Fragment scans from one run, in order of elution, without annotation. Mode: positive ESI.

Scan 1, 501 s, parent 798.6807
149.025 8; 184.073 59; 185.077 4; 250.255 7; 264.269 21;
282.273 3; 391.285 27; 600.606 11; 618.615 42; 636.624 4;
750.577 4; 780.665 100; 787.644 7; 787.672 6; 796.061 3

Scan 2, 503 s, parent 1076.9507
167.070 3; 419.351 29; 475.413 64; 529.458 19; 531.473 11;
548.501 100; 836.659 3; 1059.926 6; 1076.949 18

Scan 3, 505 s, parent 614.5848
313.272 12; 341.305 12; 579.531 100

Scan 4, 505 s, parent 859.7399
184.074 25; 801.679 100

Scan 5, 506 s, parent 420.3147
150.028 3; 162.946 10; 185.079 2; 255.976 7; 256.968 2;
268.981 8; 297.011 13; 313.005 12; 325.039 34; 355.065 2;
367.328 2; 385.337 2; 385.354 17; 403.140 14; 411.316 25;
420.317 100

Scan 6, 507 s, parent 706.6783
59.063 13; 184.073 1; 264.267 1; 369.350 1; 370.352 2;
630.615 3; 689.555 1; 706.674 100

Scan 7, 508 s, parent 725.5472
123.114 1; 147.116 1; 161.130 1; 260.246 1; 302.224 1;
320.228 2; 321.231 1; 322.244 1; 357.205 7; 361.271 1;
362.265 1; 364.264 1; 369.351 5; 370.355 13; 371.359 9;
372.361 5; 542.488 1; 666.474 3; 672.592 1; 690.562 2;
690.583 1; 707.593 1; 708.584 1; 723.221 1; 725.539 100

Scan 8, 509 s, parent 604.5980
224.229 1; 236.238 9; 250.252 2; 252.264 2; 254.246 2;
264.268 35; 282.285 6; 586.596 11; 604.596 100

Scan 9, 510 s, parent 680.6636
59.063 12; 161.131 3; 243.208 1; 264.267 2; 277.216 4;
295.225 9; 367.337 1; 369.351 37; 383.313 5; 439.208 2;
463.375 5; 465.390 1; 491.404 3; 495.262 9; 519.428 3;
551.331 9; 565.529 1; 575.498 2; 604.617 5; 607.386 15;
645.568 5; 662.597 3; 662.644 4; 663.449 36; 663.511 1;
663.549 2; 663.568 7; 670.582 1; 670.610 2; 680.661 100

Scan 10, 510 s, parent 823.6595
184.073 1; 640.595 11; 764.588 23; 823.658 100

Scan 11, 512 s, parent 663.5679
147.118 5; 161.134 4; 233.225 3; 243.209 5; 277.215 7;
295.227 20; 367.328 3; 369.350 96; 477.451 5; 495.269 3;
549.467 4; 645.538 3; 645.562 4; 645.631 6; 663.563 100

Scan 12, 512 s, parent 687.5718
135.118 2; 147.116 3; 161.133 5; 175.150 2; 243.213 3;
257.223 2; 259.246 3; 301.217 7; 319.228 20; 369.350 72;
687.566 100

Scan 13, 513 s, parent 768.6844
88.114 23; 184.073 8; 282.272 1; 309.281 2; 310.308 2;
369.347 1; 468.369 1; 477.384 1; 494.384 3; 495.404 1;
579.532 6; 627.527 5; 653.526 1; 653.550 3; 768.678 100

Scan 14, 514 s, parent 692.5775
247.245 6; 265.252 16; 369.356 6; 395.296 5; 411.308 4;
577.517 32; 632.167 12; 657.514 4; 657.579 14; 675.556 100;
692.579 97

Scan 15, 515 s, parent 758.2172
73.050 1; 147.067 1; 149.046 1; 184.073 3; 207.033 1;
221.084 4; 267.006 1; 281.051 13; 295.103 1; 299.062 2;
326.964 1; 341.018 6; 355.066 5; 369.353 1; 400.988 1;
415.036 5; 429.086 6; 503.106 12; 741.194 1; 758.215 100

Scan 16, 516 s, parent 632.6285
264.268 1; 266.284 15; 268.297 2; 284.294 5; 545.165 3;
614.617 26; 632.631 100

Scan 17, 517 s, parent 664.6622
59.063 15; 147.116 5; 189.156 5; 219.214 4; 266.278 4;
278.222 4; 278.287 12; 279.280 4; 280.291 9; 295.222 9;
296.229 9; 314.298 6; 364.299 4; 365.315 4; 367.333 4;
369.351 67; 370.353 100; 381.315 12; 382.318 4; 408.360 4;
478.451 5; 492.461 9; 496.260 14; 549.483 15; 608.363 12;
608.402 4; 628.614 10; 629.542 35; 629.621 11; 646.560 23;
646.602 5; 646.635 64; 647.524 14; 647.643 11; 662.450 15;
664.672 42

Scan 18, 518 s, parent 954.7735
293.214 5; 301.220 6; 493.384 7; 515.363 6; 533.413 7;
555.401 9; 575.492 5; 575.509 19; 576.482 6; 599.482 8;
600.509 9; 601.518 96; 613.472 10; 615.495 17; 625.510 11;
626.533 6; 633.491 8; 637.483 42; 639.475 10; 639.498 22;
641.502 7; 655.471 5; 656.498 7; 663.481 5; 663.504 10;
795.643 9; 805.629 6; 819.617 6; 819.653 6; 837.639 8;
838.677 7; 901.686 11; 901.717 42; 919.731 100; 936.789 6;
937.717 13

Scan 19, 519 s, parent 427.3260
81.072 2; 86.098 1; 136.928 1; 139.119 1; 162.945 11;
162.958 1; 180.953 1; 184.070 1; 185.113 2; 222.020 3;
240.023 2; 264.272 3; 274.257 2; 295.199 1; 344.983 1;
412.331 1; 418.300 4; 418.321 20; 427.329 100

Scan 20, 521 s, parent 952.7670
269.229 14; 293.214 19; 313.274 8; 367.249 7; 461.320 10;
475.338 17; 477.357 12; 493.403 11; 515.380 13; 551.406 8;
573.477 25; 575.505 91; 577.526 8; 599.502 94; 601.494 7;
601.516 25; 605.482 9; 605.545 12; 613.485 7; 615.488 13;
625.501 28; 629.473 14; 631.488 75; 637.458 8; 637.486 17;
653.466 32; 655.486 26; 661.475 10; 679.485 9; 679.511 7;
781.596 7; 795.625 10; 899.676 15; 899.712 16; 917.717 100;
935.727 68

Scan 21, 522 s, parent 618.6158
250.250 7; 252.264 4; 264.269 32; 268.264 3; 282.279 4;
559.150 1; 588.568 3; 588.615 1; 600.605 11; 618.613 100

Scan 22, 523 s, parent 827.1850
184.074 87; 654.610 28; 655.612 9; 778.568 4; 778.604 32;
779.604 25; 797.649 4; 808.692 7; 814.668 4; 815.638 5;
815.694 100; 816.697 88; 827.180 73

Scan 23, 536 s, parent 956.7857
301.215 1; 327.231 1; 339.291 1; 477.356 1; 559.435 1;
575.502 3; 576.506 1; 577.516 5; 578.526 1; 579.516 1;
601.514 4; 602.517 2; 603.531 14; 617.511 1; 621.487 1;
623.498 1; 627.499 1; 627.531 1; 629.520 1; 633.490 1;
637.480 1; 639.495 7; 641.509 2; 657.502 2; 659.515 1;
665.508 4; 683.516 1; 797.624 1; 799.644 1; 821.665 1;
903.735 7; 921.747 16; 938.759 1; 939.708 1; 939.749 1;
956.781 100

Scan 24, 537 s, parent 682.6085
149.137 3; 161.135 4; 203.180 4; 215.180 3; 217.193 3;
235.205 3; 255.210 4; 257.223 4; 283.245 7; 303.274 4;
367.336 53; 369.348 4; 370.360 5; 383.317 6; 385.344 100;
664.652 6; 665.453 5; 682.604 76

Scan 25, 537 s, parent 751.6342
71.063 21; 88.112 17; 102.130 51; 118.127 7; 287.264 10;
347.247 11; 369.342 100; 370.344 65; 383.205 23; 383.223 29;
427.321 8; 632.614 15; 632.639 5; 634.631 64; 652.640 10;
692.480 11; 710.392 27; 716.635 27

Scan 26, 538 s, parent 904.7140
184.074 10; 293.211 21; 551.500 5; 577.516 61; 605.474 88;
613.482 4; 631.490 100; 869.714 14; 887.729 26

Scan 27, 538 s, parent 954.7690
88.113 1; 293.211 1; 301.218 1; 313.274 1; 325.218 1;
337.276 1; 339.289 1; 461.326 1; 463.341 1; 475.343 1;
477.354 1; 517.390 1; 543.403 1; 557.422 1; 575.499 4;
577.517 11; 601.516 16; 603.535 2; 613.470 1; 627.540 1;
631.483 1; 633.485 1; 633.507 1; 637.478 2; 639.498 2;
653.456 1; 655.480 2; 657.500 2; 663.504 2; 681.497 1;
823.642 1; 837.686 1; 901.728 3; 919.732 10; 937.741 3;
954.764 100

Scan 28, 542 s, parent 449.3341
59.063 100; 419.344 11

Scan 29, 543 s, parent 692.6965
59.063 14; 369.362 17; 517.445 7; 517.467 4; 577.515 61;
626.600 5; 632.179 4; 657.324 4; 657.533 3; 675.487 6;
692.698 100

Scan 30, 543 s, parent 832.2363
147.068 2; 184.072 13; 185.079 4; 207.034 2; 221.085 5;
266.995 2; 267.017 1; 281.049 8; 299.061 1; 341.023 3;
355.070 42; 489.047 2; 503.109 8; 577.136 5; 772.116 2;
832.234 100

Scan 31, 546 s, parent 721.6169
59.062 16; 88.113 10; 147.119 5; 161.135 3; 184.078 3;
185.076 4; 233.227 4; 317.213 10; 318.215 5; 335.215 9;
336.211 5; 336.228 4; 367.333 4; 369.352 64; 370.354 100;
381.311 4; 580.554 3; 606.550 10; 634.648 4; 686.527 8;
686.555 11; 701.544 5; 703.683 4; 704.559 14; 704.598 3

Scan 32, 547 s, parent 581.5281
67.057 3; 95.088 4; 165.093 63; 283.105 38; 295.109 7;
429.381 12; 430.381 61; 431.387 100; 431.415 6; 581.527 53

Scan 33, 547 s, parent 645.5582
57.072 2; 98.987 3; 135.115 4; 147.115 4; 161.133 13;
175.149 5; 183.210 3; 189.171 6; 201.170 5; 243.214 4;
247.234 4; 257.221 20; 270.235 3; 277.248 3; 363.302 3;
367.339 9; 369.354 80; 645.552 100

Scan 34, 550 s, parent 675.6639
360.351 25; 640.624 100; 675.657 13

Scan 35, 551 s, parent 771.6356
59.063 10; 147.118 1; 179.181 1; 184.072 5; 189.163 2;
360.334 1; 369.347 7; 370.361 2; 431.265 1; 431.283 2;
565.552 2; 640.638 1; 656.568 16; 689.564 4; 709.539 4;
711.533 5; 711.566 8; 712.533 1; 730.430 3; 753.567 2;
771.636 100

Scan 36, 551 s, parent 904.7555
184.072 39; 275.200 10; 293.210 15; 313.272 3; 339.287 3;
349.234 5; 493.384 4; 517.383 4; 531.397 3; 551.499 4;
577.514 85; 587.461 13; 603.463 4; 605.474 85; 613.480 21;
631.487 100; 773.616 10; 817.708 7; 869.713 70; 887.548 6;
887.725 46

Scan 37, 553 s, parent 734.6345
88.119 2; 124.996 3; 135.118 3; 184.073 75; 369.353 27;
437.346 4; 437.372 8; 439.364 5; 461.369 5; 493.431 7;
517.422 6; 519.432 5; 547.469 9; 575.492 4; 609.268 3;
616.149 4; 616.182 5; 671.567 3; 696.570 3; 699.699 3;
716.596 3; 717.590 3; 732.309 8; 734.633 100

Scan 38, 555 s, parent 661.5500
147.118 3; 161.135 5; 275.202 4; 293.212 24; 295.227 3;
367.333 6; 369.351 100; 626.599 6; 643.635 5; 661.551 28

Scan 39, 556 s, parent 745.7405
59.063 18; 59.079 4; 88.113 90; 184.072 5; 369.344 5;
641.605 3; 728.565 4; 745.736 100

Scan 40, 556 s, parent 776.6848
88.113 49; 111.091 3; 125.000 4; 147.115 6; 184.073 32;
355.255 4; 369.349 100; 373.289 5; 716.456 8; 741.601 11

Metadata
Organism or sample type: Homo sapiens
Clinical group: Coats disease
Title: Metabolomics Workbench ST000669 - GNPS - Characterization of Retinal Exudates in Coats Disease - lipid profile
